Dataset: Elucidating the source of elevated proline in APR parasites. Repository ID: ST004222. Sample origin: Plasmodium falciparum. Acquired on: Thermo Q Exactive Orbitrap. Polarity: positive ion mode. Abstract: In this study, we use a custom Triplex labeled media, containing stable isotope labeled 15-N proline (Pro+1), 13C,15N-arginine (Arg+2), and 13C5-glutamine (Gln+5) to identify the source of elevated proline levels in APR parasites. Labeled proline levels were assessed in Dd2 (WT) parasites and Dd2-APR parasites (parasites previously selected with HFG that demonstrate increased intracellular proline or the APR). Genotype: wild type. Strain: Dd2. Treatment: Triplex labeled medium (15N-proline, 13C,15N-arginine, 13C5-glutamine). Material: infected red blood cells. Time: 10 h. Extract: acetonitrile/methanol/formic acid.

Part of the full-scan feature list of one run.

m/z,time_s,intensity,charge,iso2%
147.077,478,1.4e6,-,-
135.067,479,6.4e6,-,-
469.197,479,3.9e6,1,5
231.098,479,3.8e6,1,-
390.193,480,2.5e6,-,-
385.176,480,1.5e6,1,-
147.077,481,8.0e6,1,1
135.067,481,1.8e7,-,-
130.050,481,1.1e7,1,-
152.094,481,1.3e7,-,-
100.076,481,1.3e7,-,-
117.068,481,3.9e6,-,-
130.087,482,6.3e6,-,-
245.114,482,2.1e6,1,-
174.076,482,1.9e6,-,-
100.076,483,1.3e7,-,-
117.068,484,1.6e7,1,4
116.071,484,1.5e7,1,104
192.123,486,3.0e6,1,-
247.167,487,1.5e7,1,-
124.087,487,6.7e6,-,-
203.139,487,6.0e6,1,-
182.986,488,1.4e6,-,-
104.107,488,1.6e7,-,-
187.108,490,5.5e6,1,1
190.108,490,1.8e6,1,-
104.107,490,2.1e8,-,-
105.110,493,2.3e7,1,-
104.107,493,4.4e8,1,-
100.076,493,1.3e7,-,-
105.110,497,1.2e7,-,-
139.988,497,1.5e6,-,-
218.139,497,2.7e6,1,-
90.055,498,1.6e6,1,-
132.077,498,9.8e7,1,-
154.059,498,1.8e6,1,-
170.033,498,1.8e6,-,-
133.080,498,4.1e6,1,-
136.048,498,1.8e6,1,-
160.133,499,1.1e7,1,-
139.988,499,1.5e6,1,-
100.076,500,1.3e7,-,-
184.986,500,1.5e6,1,42
100.076,503,1.2e7,-,-
100.076,507,1.2e7,-,-
255.101,508,1.5e6,1,-
100.076,512,1.2e7,-,-
262.129,512,1.5e6,1,-
100.076,514,1.2e7,-,-
110.009,514,9.0e6,1,1
151.036,515,3.0e7,1,14
169.046,515,4.1e6,1,16
152.036,515,3.5e6,1,6
265.016,515,3.3e6,1,27
94.045,515,3.1e6,-,-
123.041,515,2.3e6,1,15
128.019,515,1.2e7,1,15
242.000,515,3.2e6,1,28
82.537,515,1.8e6,1,-
530.283,518,2.8e6,-,-
204.123,518,4.3e7,1,1
262.165,521,3.0e6,1,1
146.118,524,3.1e7,1,-
147.121,524,2.3e6,1,-
167.013,525,5.2e6,-,-
84.960,525,3.0e6,-,-
84.960,526,3.2e6,-,-
167.013,526,6.1e6,1,1
143.997,526,4.1e6,1,1
125.986,527,1.1e7,-,-
84.960,527,3.0e6,-,-
118.086,528,2.0e6,-,-
84.960,529,2.9e6,1,-
162.113,529,3.3e7,1,-
188.129,529,4.0e6,1,-
143.997,531,2.8e6,-,-
131.118,533,1.3e7,1,-
119.090,534,5.0e6,-,-
143.997,535,1.9e6,-,-
84.960,535,1.5e6,-,-
119.090,536,5.7e6,1,-
118.086,536,1.1e8,1,-
100.076,536,1.3e7,-,-
140.068,536,5.5e6,1,-
257.148,536,2.4e6,1,-
156.042,537,2.0e6,1,8
375.224,546,1.8e6,1,3
142.027,547,2.4e6,-,-
118.086,549,2.5e6,-,-
100.076,549,1.4e7,-,-
118.086,550,1.9e6,-,-
141.001,550,1.9e6,-,-
177.120,551,2.1e8,1,-
175.119,551,2.5e7,1,5
664.117,551,8.0e6,1,-
123.055,551,4.0e6,-,-
144.102,551,2.7e6,1,-
178.117,551,2.1e6,1,-
160.093,551,1.9e6,1,-
176.117,551,1.6e6,-,-
